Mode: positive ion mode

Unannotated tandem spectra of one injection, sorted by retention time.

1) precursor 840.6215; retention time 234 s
200.955 379
226.950 999
228.959 229
242.923 162
246.948 196
362.928 358
437.190 183
439.266 166
440.863 225
522.872 162
581.841 179
659.287 233
690.805 179
840.632 387

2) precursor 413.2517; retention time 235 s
226.951 610
230.233 666
239.907 684
275.887 721
280.929 647
285.153 943
286.949 610
301.140 925
308.217 647
324.962 870
366.897 666
366.984 999
370.082 647
378.336 851

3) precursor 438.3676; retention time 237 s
195.016 121
232.904 136
239.149 999
239.223 150
242.924 152
253.912 100
300.893 195
304.968 178
305.138 102
327.890 100
330.926 109
363.943 117
372.169 133
377.915 166

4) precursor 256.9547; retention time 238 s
195.020 421
200.973 403
201.127 403
204.947 999
217.005 280
222.241 421
223.201 350
226.122 438
227.106 508
239.139 403
242.250 456
246.955 315
254.139 631
255.057 280

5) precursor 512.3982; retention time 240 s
198.964 297
226.950 671
253.900 259
267.930 595
270.956 282
322.884 381
327.201 999
331.002 259
336.803 442
346.881 366
375.908 336
426.803 359
471.801 359
483.818 267

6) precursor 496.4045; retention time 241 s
226.952 999
272.981 278
283.173 978
288.918 326
315.016 264
331.926 437
356.836 250
358.160 340
361.033 319
400.910 486
428.888 264
430.859 312
481.829 444
494.568 312

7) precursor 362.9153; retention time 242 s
208.901 281
225.914 204
226.949 999
227.016 211
241.236 204
246.932 232
249.915 239
251.115 225
254.977 204
266.889 289
286.942 239
305.969 302
313.146 225
325.671 289

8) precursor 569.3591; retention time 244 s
200.957 151
226.949 999
226.969 224
232.987 157
256.964 184
270.977 160
296.992 151
312.932 160
335.917 160
371.228 959
422.875 144
498.834 138
509.858 148
561.864 166

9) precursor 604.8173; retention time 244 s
198.949 732
226.953 999
242.927 534
262.913 370
284.948 439
330.914 637
374.886 379
402.899 448
410.856 379
482.936 405
536.839 982
536.857 887
539.841 646
561.222 405

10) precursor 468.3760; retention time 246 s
216.922 124
226.952 230
239.151 140
244.949 174
262.922 701
283.175 999
300.896 157
316.928 134
330.914 227
330.919 174
331.929 167
354.904 137
355.913 184
466.193 130

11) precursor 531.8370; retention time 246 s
198.961 328
200.967 294
226.954 999
262.921 294
270.956 236
288.924 357
350.915 251
367.914 222
381.802 299
431.859 227
453.783 232
471.788 459
484.870 227
489.809 386

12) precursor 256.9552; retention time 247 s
200.006 999
200.074 718
201.023 406
206.996 812
212.017 468
213.994 406
218.890 406
219.053 749
232.006 812
232.200 531
237.141 624
240.749 375
241.984 656

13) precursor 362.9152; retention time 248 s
207.898 94
225.071 112
225.919 101
226.952 999
227.900 105
247.130 97
250.906 105
264.940 112
265.004 188
266.887 105
282.916 97
295.947 115
311.893 119
361.337 148

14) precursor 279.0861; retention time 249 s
199.025 101
201.051 999
202.042 86
202.055 95
203.002 388
204.909 92
207.139 80
214.934 92
219.057 830
238.049 92
238.900 95
248.900 89
250.177 83
254.845 77

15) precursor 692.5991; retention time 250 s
205.196 360
216.923 793
225.052 515
226.955 999
291.213 360
319.742 443
366.674 505
375.008 402
404.912 505
456.900 371
466.908 360
486.850 443
536.895 402
596.932 433

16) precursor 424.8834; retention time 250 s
214.976 103
220.934 912
223.130 103
228.990 100
239.149 999
245.113 181
288.926 752
291.934 100
298.947 163
305.040 136
328.905 163
331.921 121
331.933 151
378.904 109

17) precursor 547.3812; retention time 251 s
211.024 79
226.953 253
244.959 53
250.973 49
264.931 48
284.940 47
288.921 96
294.876 45
305.139 999
306.139 311
323.149 460
346.161 50
388.978 73
409.889 49

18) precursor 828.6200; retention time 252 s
200.951 105
226.952 999
226.985 89
227.954 99
242.914 99
307.100 123
335.913 79
390.949 89
470.322 87
493.928 99
623.828 81
645.583 87
693.872 83
796.731 83

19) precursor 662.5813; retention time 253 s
226.953 999
226.973 493
227.953 451
288.920 368
336.862 278
412.907 382
428.910 291
430.894 305
431.916 340
483.894 312
491.862 305
495.265 326
527.891 555
552.834 278

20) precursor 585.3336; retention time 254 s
216.922 166
225.053 174
225.085 184
226.950 999
256.970 177
286.913 163
286.927 159
310.913 227
329.915 205
360.931 181
371.220 283
405.897 195
469.856 248
530.926 166

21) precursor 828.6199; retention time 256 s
200.954 74
203.023 63
216.924 97
226.953 999
242.926 102
284.955 79
329.237 114
424.884 77
447.894 132
475.983 65
566.414 84
635.193 67
646.590 65
701.018 69

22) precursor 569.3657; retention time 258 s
225.057 167
226.950 999
236.942 200
288.923 218
288.936 176
342.901 176
346.900 138
362.926 159
362.931 230
371.227 523
390.802 167
433.853 165
450.945 147
465.993 209

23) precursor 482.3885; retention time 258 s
200.984 109
244.919 157
272.974 136
276.923 164
278.892 145
283.173 999
283.192 487
283.223 145
286.932 179
331.927 133
336.923 145
347.931 109
399.003 106
423.872 118

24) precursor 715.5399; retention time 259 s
226.953 507
265.050 114
294.938 110
303.231 999
304.235 209
331.932 124
378.325 103
379.321 99
397.327 95
398.906 99
529.849 93
538.956 112
582.870 112
713.546 141

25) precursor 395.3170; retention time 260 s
195.120 999
196.123 588
209.132 325
211.122 177
251.181 228
253.197 238
262.921 416
276.874 177
325.252 279
329.241 274
329.256 289
362.008 249
377.324 243
393.193 279

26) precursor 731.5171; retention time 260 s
200.952 166
220.936 147
226.951 999
226.965 203
242.925 210
288.917 186
294.944 134
319.199 193
329.245 130
431.914 166
451.319 171
604.840 127
729.553 376
731.507 164

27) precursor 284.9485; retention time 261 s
194.945 648
199.051 594
203.184 783
205.962 567
226.170 648
226.965 648
228.085 756
241.950 729
245.120 999
246.217 756
251.238 594
265.102 729
268.227 621
269.004 621

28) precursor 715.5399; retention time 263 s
216.921 48
226.952 167
303.230 999
303.258 70
304.237 227
377.323 108
378.326 47
396.341 35
453.330 31

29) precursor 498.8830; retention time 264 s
226.952 534
226.970 131
236.883 163
254.889 148
268.908 183
273.973 146
280.900 203
281.938 148
283.173 425
307.930 200
322.949 999
430.841 471
431.845 183
452.883 157

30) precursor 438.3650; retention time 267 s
216.929 122
226.948 152
232.907 155
236.977 127
239.149 999
239.175 137
240.159 117
304.904 135
332.915 107
363.931 179
364.931 127
377.913 122
381.964 182
409.940 117

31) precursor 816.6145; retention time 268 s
198.954 112
226.950 999
242.922 162
294.931 87
362.921 152
424.904 181
430.907 108
469.881 97
496.900 89
556.940 93
570.857 89
749.741 93
814.623 177
814.653 148

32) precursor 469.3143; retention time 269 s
200.932 314
200.954 644
212.981 289
219.883 272
239.151 545
242.937 305
262.913 553
283.181 999
290.904 256
340.937 264
358.965 264
396.375 314
453.327 281
462.924 297

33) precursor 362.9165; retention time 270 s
226.953 999
229.010 192
233.115 176
244.904 285
245.223 154
251.186 176
274.901 154
284.907 192
294.881 324
295.944 187
305.872 181
320.961 165
330.952 154
337.928 176

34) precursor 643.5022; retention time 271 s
198.958 177
210.972 188
226.952 999
226.956 875
232.907 188
246.949 213
288.926 205
306.851 174
363.936 195
387.961 195
459.277 269
459.291 241
466.825 294
506.867 177

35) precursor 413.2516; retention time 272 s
206.954 527
208.957 791
209.045 472
226.951 847
260.941 791
267.834 569
269.962 472
270.876 500
301.141 999
321.301 458
381.974 472
383.948 472
395.375 500
411.373 694

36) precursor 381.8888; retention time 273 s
195.117 999
203.072 526
204.071 464
226.983 321
243.145 294
248.890 482
285.931 384
286.930 410
297.946 303
298.047 312
310.875 312
333.034 428
333.052 571
355.900 518

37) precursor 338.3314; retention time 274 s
196.918 891
210.962 783
219.856 919
232.996 919
233.922 702
247.239 675
251.105 729
273.981 702
285.098 675
291.197 999
295.881 945
305.131 756
305.147 729
308.943 837

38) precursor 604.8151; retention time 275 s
198.960 188
200.953 252
226.937 216
226.951 999
242.975 180
262.924 198
313.006 162
372.888 144
388.904 166
398.900 188
423.892 209
536.845 436
555.796 151
594.797 148

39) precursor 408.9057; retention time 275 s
195.119 999
204.955 137
223.968 100
226.955 261
269.924 121
270.946 93
272.943 327
272.956 205
284.876 109
285.083 96
339.154 115
357.065 125
379.208 156
381.024 109

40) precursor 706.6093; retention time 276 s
200.953 210
226.953 999
226.990 179
227.955 129
267.190 129
300.897 151
301.207 199
362.929 109
391.365 109
437.189 109
504.834 146
554.833 123
624.704 109
704.020 112

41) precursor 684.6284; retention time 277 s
218.921 80
226.951 238
242.929 96
292.303 357
293.298 131
294.939 100
298.313 122
310.308 999
310.325 194
311.311 211
328.322 298
648.635 162
666.645 414
667.630 143

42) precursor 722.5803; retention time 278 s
198.960 123
226.953 999
232.913 123
242.930 131
284.957 152
339.223 121
390.847 157
409.305 169
420.894 131
427.325 316
427.346 121
428.323 167
450.827 123
450.918 121

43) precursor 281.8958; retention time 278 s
202.049 405
202.955 150
203.055 175
204.143 150
219.058 140
223.022 160
238.051 150
238.108 185
249.148 290
250.178 340
251.185 155
280.095 999
280.116 240
280.242 150

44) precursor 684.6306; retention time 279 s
226.953 412
280.301 155
282.285 169
292.298 371
293.290 129
293.303 305
310.309 999
310.345 172
311.312 367
328.324 536
648.641 139
666.646 602
667.637 271
667.656 273

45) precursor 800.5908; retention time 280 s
226.949 158
242.923 46
263.239 90
306.283 93
337.267 52
366.367 79
430.918 39
659.598 999
659.653 79
660.603 518
660.644 75
661.587 44
661.607 67
687.635 42

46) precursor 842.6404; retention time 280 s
198.956 145
198.962 216
216.925 170
226.957 999
226.979 197
256.955 148
294.941 153
362.928 238
362.933 173
372.888 153
581.444 170
706.629 559
706.657 553
707.629 578

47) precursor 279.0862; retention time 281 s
196.000 113
200.000 165
200.958 118
201.046 824
201.066 127
201.966 165
202.048 683
203.015 165
203.077 188
219.055 999
220.052 137
220.938 155
246.147 146
261.132 132

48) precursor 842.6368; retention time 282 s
226.953 999
270.979 98
362.926 140
502.331 230
502.341 159
580.405 138
580.443 382
659.578 100
659.608 122
677.132 96
706.630 781
707.633 272
812.306 96

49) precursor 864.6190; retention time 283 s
198.959 118
226.954 475
242.926 199
263.237 162
659.594 806
660.599 182
681.586 999
682.561 141
682.588 197
706.640 116
805.540 128
805.572 566
806.579 216
807.585 197

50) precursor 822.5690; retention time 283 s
198.957 178
200.945 194
216.929 261
218.930 162
225.053 175
226.954 999
226.967 274
288.923 200
346.879 169
681.578 290
682.566 188
682.576 235
682.585 226
706.637 541

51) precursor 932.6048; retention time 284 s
198.954 127
226.951 999
242.927 344
288.921 110
294.930 114
352.897 118
681.577 228
682.588 305
682.615 153
805.573 939
806.585 305
864.648 823
864.688 183
865.657 359

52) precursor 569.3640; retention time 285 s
198.962 105
226.955 999
270.955 166
306.900 145
366.828 112
368.884 114
371.227 595
394.880 133
430.911 133
457.258 114
468.836 124
498.831 166
538.959 105
562.871 117

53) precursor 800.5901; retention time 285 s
226.952 999
227.953 88
242.936 148
284.962 91
288.924 106
294.944 121
306.266 111
329.242 119
397.359 99
659.600 968
660.600 250
661.594 203
687.629 152
706.639 108

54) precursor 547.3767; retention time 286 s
211.021 89
216.923 53
226.947 189
244.950 46
288.925 66
301.811 55
305.137 999
305.168 48
306.143 161
318.793 53
323.156 120
328.944 45
346.180 50
485.844 72

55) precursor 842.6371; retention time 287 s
226.952 999
226.968 315
256.963 169
284.955 254
294.942 153
362.924 248
397.362 242
502.320 199
580.419 202
580.441 279
706.651 224
706.696 165

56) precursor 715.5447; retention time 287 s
198.951 188
200.951 169
226.952 999
227.015 172
242.928 255
288.924 230
304.913 284
378.312 239
379.331 150
419.903 246
430.909 147
440.874 163
440.891 176
589.880 176

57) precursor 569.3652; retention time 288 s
198.961 228
226.952 999
226.976 165
269.249 240
270.954 139
288.928 170
294.877 147
362.932 130
368.881 191
371.232 563
371.253 133
372.230 245
538.883 153
569.373 898

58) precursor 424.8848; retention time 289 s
210.943 111
220.936 999
222.945 205
239.149 677
245.115 362
270.956 114
288.922 861
327.192 127
331.924 154
355.019 117
364.953 121
367.123 174
407.333 188
422.266 114

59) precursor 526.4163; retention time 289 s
200.947 233
226.949 594
250.964 202
254.889 242
265.167 233
275.891 198
327.202 999
327.223 246
332.014 185
375.824 180
411.049 172
413.916 172
417.043 202
524.611 308

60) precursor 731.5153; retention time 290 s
226.950 999
242.927 154
256.964 81
324.975 103
363.935 90
364.950 90
393.916 80
402.921 98
406.912 85
448.860 88
465.877 103
713.546 81
714.559 97
715.555 127
